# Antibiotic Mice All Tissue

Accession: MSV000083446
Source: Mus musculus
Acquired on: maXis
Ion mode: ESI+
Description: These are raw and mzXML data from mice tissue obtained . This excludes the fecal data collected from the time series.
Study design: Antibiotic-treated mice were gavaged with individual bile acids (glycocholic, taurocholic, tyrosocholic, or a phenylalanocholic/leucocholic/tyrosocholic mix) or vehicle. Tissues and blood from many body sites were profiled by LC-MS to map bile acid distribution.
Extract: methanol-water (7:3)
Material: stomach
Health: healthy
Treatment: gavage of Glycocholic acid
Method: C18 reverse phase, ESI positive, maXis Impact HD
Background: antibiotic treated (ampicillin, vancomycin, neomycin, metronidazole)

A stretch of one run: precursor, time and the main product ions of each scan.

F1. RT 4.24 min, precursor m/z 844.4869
86.0951 : 0.20 | 129.1034 : 0.13 | 177.0516 : 0.22 | 197.1292 : 0.20 | 207.0614 : 0.15 | 217.1299 : 0.31 | 226.1164 : 0.16 | 242.1506 : 0.14 | 243.1065 : 0.21 | 245.1254 : 0.23 | 359.1702 : 0.38 | 374.2070 : 0.18 | 487.2342 : 0.20 | 490.2653 : 0.22 | 601.2792 : 0.17 | 618.3209 : 1.00 | 619.3209 : 0.41 | 844.4933 : 0.22

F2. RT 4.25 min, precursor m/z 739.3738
243.1110 : 0.06 | 257.1253 : 0.06 | 260.1592 : 0.09 | 344.1554 : 0.07 | 359.1700 : 0.10 | 374.2067 : 0.16 | 376.2009 : 0.09 | 472.2190 : 0.10 | 487.2360 : 0.14 | 488.2272 : 0.07 | 600.2708 : 0.07 | 600.3141 : 0.08 | 601.2983 : 0.10 | 618.3248 : 1.00 | 619.3267 : 0.35 | 620.3268 : 0.07 | 731.4088 : 0.12 | 732.4075 : 0.10

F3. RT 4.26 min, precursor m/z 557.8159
120.0822 : 0.11 | 129.1014 : 0.16 | 136.0703 : 0.10 | 147.0786 : 0.09 | 155.0775 : 0.09 | 169.1320 : 0.14 | 211.1169 : 0.09 | 214.1544 : 0.10 | 217.1227 : 0.09 | 242.1473 : 0.21 | 243.1326 : 0.13 | 243.1595 : 0.11 | 257.1225 : 0.10 | 263.1365 : 1.00 | 264.1344 : 0.15 | 370.2044 : 0.13 | 466.2636 : 0.10 | 487.2295 : 0.12

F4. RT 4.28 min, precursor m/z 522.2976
86.0924 : 0.04 | 120.0776 : 0.23 | 130.0546 : 0.04 | 147.0822 : 0.05 | 166.0868 : 0.21 | 183.1461 : 0.07 | 211.1418 : 0.11 | 227.1730 : 0.04 | 229.1708 : 0.04 | 233.1654 : 0.12 | 240.1033 : 0.05 | 257.1204 : 0.08 | 263.1364 : 1.00 | 264.1408 : 0.16 | 299.1689 : 0.05 | 358.2118 : 0.04 | 422.2435 : 0.04 | 452.2575 : 0.04

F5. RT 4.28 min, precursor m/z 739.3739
101.0687 : 0.14 | 132.0992 : 0.20 | 229.1546 : 0.14 | 230.1108 : 0.24 | 233.1506 : 0.21 | 243.1164 : 0.16 | 244.0914 : 1.00 | 325.1837 : 0.40 | 339.2018 : 0.16 | 343.1585 : 0.46 | 343.1970 : 0.16 | 359.1660 : 0.13 | 452.2824 : 0.17 | 505.2230 : 0.13 | 572.3064 : 0.18 | 618.3232 : 0.58 | 619.3300 : 0.18 | 732.3921 : 0.13

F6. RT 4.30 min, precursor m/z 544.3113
86.0967 : 0.08 | 129.0659 : 0.10 | 183.1476 : 0.05 | 199.1817 : 0.04 | 217.1341 : 0.08 | 240.0921 : 0.04 | 245.1310 : 0.08 | 257.1258 : 0.07 | 263.1369 : 1.00 | 264.1430 : 0.14 | 265.1469 : 0.05 | 341.1542 : 0.05 | 353.1919 : 0.06 | 358.1635 : 0.05 | 364.1737 : 0.07 | 368.1618 : 0.05 | 466.2676 : 0.04 | 483.2929 : 0.04

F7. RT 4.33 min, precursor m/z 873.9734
260.1588 : 0.12 | 374.2077 : 0.06 | 462.2627 : 0.07 | 463.1855 : 0.07 | 480.2769 : 0.33 | 498.2872 : 0.07 | 501.2480 : 0.08 | 538.2808 : 0.07 | 601.3018 : 0.06 | 614.2424 : 0.06 | 614.3273 : 1.00 | 615.3395 : 0.37 | 616.3267 : 0.30 | 616.8376 : 0.12 | 617.3376 : 0.09 | 618.3219 : 1.00 | 619.3281 : 0.36 | 620.3251 : 0.07

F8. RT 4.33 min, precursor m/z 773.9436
126.0199 : 0.04 | 132.0979 : 0.02 | 355.2615 : 0.06 | 462.2652 : 0.24 | 463.2732 : 0.05 | 464.2453 : 0.03 | 464.2707 : 0.02 | 480.2083 : 0.05 | 480.2750 : 1.00 | 481.2779 : 0.35 | 482.2840 : 0.10 | 483.2702 : 0.02 | 498.1971 : 0.02 | 498.2875 : 0.32 | 499.2836 : 0.11 | 500.2917 : 0.03 | 516.2937 : 0.07 | 517.3018 : 0.06

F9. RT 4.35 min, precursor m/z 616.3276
136.0751 : 0.18 | 217.1318 : 0.18 | 226.1179 : 0.56 | 242.1458 : 0.27 | 243.1096 : 0.38 | 243.1327 : 0.27 | 260.1611 : 0.25 | 292.1282 : 0.19 | 354.1753 : 0.66 | 357.1754 : 0.24 | 359.1736 : 0.30 | 473.2489 : 0.20 | 487.2271 : 0.19 | 501.2468 : 0.72 | 502.2498 : 0.18 | 586.3344 : 0.22 | 601.2922 : 0.19 | 614.3294 : 1.00

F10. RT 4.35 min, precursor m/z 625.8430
120.0811 : 0.06 | 136.0748 : 0.14 | 182.0815 : 0.21 | 217.1331 : 0.52 | 226.1158 : 0.06 | 245.1265 : 0.44 | 246.1279 : 0.11 | 257.1251 : 0.09 | 325.1848 : 0.06 | 329.1497 : 0.20 | 368.1516 : 0.06 | 426.1998 : 1.00 | 427.2048 : 0.30 | 539.2831 : 0.12 | 599.3086 : 0.10 | 622.0222 : 0.29 | 623.0286 : 0.55 | 624.0318 : 0.12

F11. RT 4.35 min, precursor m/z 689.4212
86.0948 : 0.15 | 120.0805 : 0.16 | 197.1285 : 0.08 | 199.1825 : 0.42 | 200.1420 : 0.11 | 211.1474 : 0.10 | 217.1325 : 0.65 | 218.1373 : 0.14 | 227.1758 : 0.66 | 228.1775 : 0.10 | 245.0891 : 0.07 | 245.1294 : 0.56 | 246.1376 : 0.18 | 253.1168 : 0.25 | 332.1589 : 0.18 | 340.2626 : 0.08 | 350.1751 : 1.00 | 351.1737 : 0.27

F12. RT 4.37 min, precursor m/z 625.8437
165.0533 : 0.05 | 182.0837 : 0.06 | 213.1215 : 0.04 | 217.1327 : 0.18 | 218.1367 : 0.04 | 245.1274 : 0.33 | 246.1344 : 0.09 | 257.1184 : 0.06 | 298.2177 : 0.04 | 329.1493 : 0.09 | 368.1516 : 0.05 | 426.2003 : 0.55 | 427.2131 : 0.07 | 539.2903 : 0.06 | 601.3096 : 0.04 | 622.0294 : 0.52 | 623.0333 : 1.00 | 624.0344 : 0.20

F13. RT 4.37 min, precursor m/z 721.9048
186.0856 : 0.06 | 216.0966 : 0.11 | 242.1518 : 0.13 | 243.1339 : 0.13 | 245.1273 : 0.09 | 257.1240 : 0.09 | 260.1563 : 0.20 | 330.1660 : 0.08 | 332.1649 : 0.07 | 347.1889 : 0.15 | 460.2180 : 0.09 | 483.2910 : 0.07 | 591.3137 : 1.00 | 592.3196 : 0.31 | 594.3298 : 0.06 | 626.3243 : 0.06 | 704.3919 : 0.15 | 705.3950 : 0.08

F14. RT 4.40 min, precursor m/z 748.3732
86.0946 : 0.16 | 182.0800 : 0.38 | 226.1197 : 0.29 | 247.1103 : 0.17 | 259.0933 : 1.00 | 284.1410 : 0.24 | 292.1336 : 0.16 | 293.1164 : 0.26 | 310.1381 : 0.15 | 323.1762 : 0.16 | 358.1590 : 0.26 | 377.1840 : 0.12 | 412.2031 : 0.28 | 496.2766 : 0.12 | 566.7981 : 0.12 | 593.2781 : 0.20 | 618.3206 : 0.20 | 619.3356 : 0.12

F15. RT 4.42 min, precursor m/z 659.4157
86.0983 : 0.08 | 183.1490 : 0.06 | 199.1815 : 0.33 | 200.1837 : 0.05 | 211.1444 : 0.09 | 216.1001 : 0.08 | 217.1342 : 0.38 | 218.1375 : 0.05 | 223.1088 : 0.29 | 227.1757 : 0.46 | 228.1777 : 0.06 | 242.1506 : 0.10 | 243.1334 : 0.05 | 245.1285 : 0.32 | 257.1246 : 0.07 | 320.1631 : 1.00 | 321.1674 : 0.15 | 433.2471 : 0.10

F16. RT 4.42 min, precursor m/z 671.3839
86.0972 : 0.16 | 129.1005 : 0.17 | 147.0773 : 0.26 | 166.0860 : 0.37 | 199.1812 : 0.17 | 201.1261 : 0.15 | 214.1542 : 0.16 | 242.1485 : 0.28 | 244.0957 : 0.19 | 261.1194 : 0.39 | 355.2287 : 0.19 | 359.1689 : 0.29 | 370.2090 : 0.19 | 483.2845 : 0.14 | 488.2167 : 0.18 | 505.2440 : 1.00 | 506.2468 : 0.37 | 611.3483 : 0.16

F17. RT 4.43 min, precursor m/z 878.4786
211.1440 : 0.17 | 226.1183 : 0.33 | 242.1495 : 0.30 | 298.1765 : 0.42 | 316.1862 : 0.26 | 339.2112 : 0.25 | 344.2227 : 0.15 | 355.2295 : 0.23 | 452.2871 : 0.30 | 526.3250 : 1.00 | 527.3384 : 0.23 | 539.3512 : 0.17 | 565.3627 : 0.15 | 618.3306 : 0.82 | 619.3299 : 0.32 | 634.3941 : 0.21 | 652.4072 : 0.61 | 653.4062 : 0.17

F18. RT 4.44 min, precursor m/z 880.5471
211.1438 : 0.07 | 229.1530 : 0.21 | 242.1487 : 0.21 | 298.1742 : 0.31 | 299.1793 : 0.07 | 316.1870 : 0.21 | 355.2345 : 0.18 | 452.2876 : 0.12 | 526.3235 : 1.00 | 527.3259 : 0.25 | 528.3275 : 0.07 | 539.3187 : 0.17 | 565.3690 : 0.11 | 634.3947 : 0.10 | 639.4034 : 0.07 | 652.4023 : 0.51 | 653.4088 : 0.18 | 880.5519 : 0.40

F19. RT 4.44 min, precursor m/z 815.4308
175.1257 : 0.12 | 207.0663 : 0.13 | 211.1429 : 0.17 | 230.1120 : 0.21 | 233.0629 : 0.11 | 235.1072 : 0.14 | 258.1346 : 0.13 | 347.1079 : 0.14 | 435.2354 : 1.00 | 436.2372 : 0.31 | 443.7620 : 0.17 | 496.2703 : 0.13 | 547.7927 : 0.14 | 563.2944 : 0.51 | 564.3110 : 0.14 | 676.3691 : 0.21 | 811.5200 : 0.14 | 812.5273 : 0.12

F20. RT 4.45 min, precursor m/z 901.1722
136.0717 : 0.06 | 183.1459 : 0.04 | 190.0472 : 0.04 | 207.0660 : 0.04 | 226.1147 : 0.13 | 246.1406 : 0.10 | 261.1595 : 0.04 | 340.1637 : 0.16 | 341.1414 : 0.07 | 454.2289 : 0.08 | 455.2345 : 0.06 | 471.2564 : 1.00 | 472.2657 : 0.34 | 480.2934 : 0.04 | 526.3232 : 0.06 | 539.2849 : 0.04 | 581.2925 : 0.11 | 784.4621 : 0.06

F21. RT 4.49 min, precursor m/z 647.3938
86.0966 : 0.03 | 129.1029 : 0.03 | 185.0929 : 0.03 | 186.1001 : 0.03 | 211.1453 : 0.07 | 229.1554 : 1.00 | 230.1598 : 0.11 | 280.1675 : 0.05 | 298.1766 : 0.11 | 313.1908 : 0.06 | 316.1902 : 0.17 | 317.1941 : 0.04 | 468.2567 : 0.03 | 526.3263 : 0.16 | 527.3226 : 0.05 | 610.3668 : 0.03 | 641.4151 : 0.03 | 644.0125 : 0.03

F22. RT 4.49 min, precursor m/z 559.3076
86.0863 : 0.12 | 120.0774 : 0.19 | 136.0772 : 0.16 | 157.0981 : 0.17 | 157.1320 : 0.28 | 173.1329 : 0.20 | 183.1481 : 0.16 | 185.0962 : 0.13 | 185.1287 : 0.64 | 201.1237 : 0.18 | 211.1471 : 0.13 | 229.1534 : 1.00 | 263.1414 : 0.14 | 316.1918 : 0.13 | 334.1407 : 0.31 | 471.2527 : 0.19 | 472.2586 : 0.12 | 548.3152 : 0.27

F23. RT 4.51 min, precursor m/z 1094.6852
229.1579 : 0.05 | 298.1736 : 0.05 | 316.1884 : 0.06 | 456.2816 : 0.13 | 526.3284 : 1.00 | 527.3307 : 0.23 | 528.3254 : 0.05 | 569.3677 : 0.37 | 570.3692 : 0.09 | 639.4099 : 0.21 | 640.4004 : 0.06 | 779.5061 : 0.17 | 780.5070 : 0.07 | 848.5310 : 0.06 | 866.5463 : 0.31 | 867.5358 : 0.18 | 868.5377 : 0.05 | 1094.6886 : 0.89

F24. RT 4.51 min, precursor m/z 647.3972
86.0969 : 0.03 | 136.0743 : 0.03 | 157.0972 : 0.04 | 183.1480 : 0.04 | 185.0911 : 0.05 | 200.1041 : 0.05 | 211.1415 : 0.04 | 229.1551 : 1.00 | 230.1579 : 0.11 | 298.1783 : 0.11 | 313.1880 : 0.03 | 316.1890 : 0.11 | 317.1943 : 0.03 | 457.2798 : 0.03 | 526.3279 : 0.09 | 527.3152 : 0.04 | 627.3878 : 0.04 | 644.0149 : 0.04

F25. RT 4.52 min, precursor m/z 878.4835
185.1291 : 0.17 | 186.0890 : 0.15 | 242.1530 : 0.13 | 271.1751 : 0.19 | 279.1708 : 1.00 | 280.1693 : 0.15 | 299.1704 : 0.52 | 350.2110 : 0.14 | 446.2123 : 0.72 | 464.2582 : 0.72 | 465.2766 : 0.15 | 563.3215 : 0.31 | 564.3296 : 0.21 | 614.2955 : 0.24 | 727.3807 : 0.27 | 773.4609 : 0.32 | 774.4650 : 0.22 | 878.4824 : 0.26

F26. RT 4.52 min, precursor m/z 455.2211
116.9970 : 0.05 | 117.0361 : 0.09 | 118.0707 : 0.05 | 120.0753 : 0.06 | 143.0835 : 0.05 | 145.0249 : 0.30 | 151.1193 : 0.05 | 155.0993 : 0.05 | 177.0025 : 0.05 | 177.0546 : 1.00 | 178.0582 : 0.16 | 183.1567 : 0.05 | 202.0396 : 0.05 | 231.1389 : 0.06 | 232.1212 : 0.06 | 280.1837 : 0.05 | 390.1881 : 0.05 | 435.1850 : 0.05

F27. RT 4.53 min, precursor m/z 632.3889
183.1503 : 0.04 | 185.0883 : 0.04 | 200.1018 : 0.04 | 211.1421 : 0.04 | 229.1536 : 1.00 | 230.1555 : 0.15 | 242.1488 : 0.04 | 280.1668 : 0.04 | 298.1747 : 0.11 | 313.1869 : 0.08 | 316.1872 : 0.17 | 317.1872 : 0.04 | 384.2252 : 0.04 | 495.2574 : 0.03 | 512.2827 : 0.04 | 526.3237 : 0.13 | 527.3250 : 0.05 | 625.3619 : 0.09

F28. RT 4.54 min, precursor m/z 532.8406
86.0943 : 0.08 | 157.1322 : 0.08 | 183.1518 : 0.11 | 185.0926 : 0.06 | 185.1278 : 0.06 | 211.1408 : 0.11 | 229.1542 : 1.00 | 230.1591 : 0.12 | 280.1615 : 0.08 | 285.1949 : 0.09 | 298.1797 : 0.13 | 299.1808 : 0.05 | 313.1848 : 0.25 | 316.1854 : 0.13 | 381.2506 : 0.08 | 398.2757 : 0.08 | 426.2708 : 0.16 | 526.3292 : 0.07

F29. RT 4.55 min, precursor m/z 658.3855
129.0999 : 0.06 | 172.1087 : 0.15 | 200.1066 : 0.20 | 211.1440 : 0.07 | 227.1738 : 0.08 | 229.1125 : 0.07 | 229.1536 : 1.00 | 230.1584 : 0.21 | 298.1790 : 0.08 | 313.1882 : 0.21 | 316.1832 : 0.22 | 320.1603 : 0.10 | 387.1809 : 0.11 | 526.3264 : 0.14 | 527.3176 : 0.07 | 548.3054 : 0.12 | 638.3414 : 0.07 | 655.3718 : 0.08

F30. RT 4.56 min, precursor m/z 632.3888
86.0971 : 0.05 | 172.1082 : 0.03 | 183.1494 : 0.03 | 185.0917 : 0.03 | 200.1035 : 0.05 | 211.1430 : 0.04 | 229.1544 : 1.00 | 230.1559 : 0.11 | 280.1692 : 0.04 | 285.1937 : 0.03 | 298.1755 : 0.11 | 313.1880 : 0.08 | 314.1881 : 0.03 | 316.1852 : 0.20 | 384.2172 : 0.04 | 526.3228 : 0.09 | 625.3630 : 0.08 | 626.3696 : 0.03
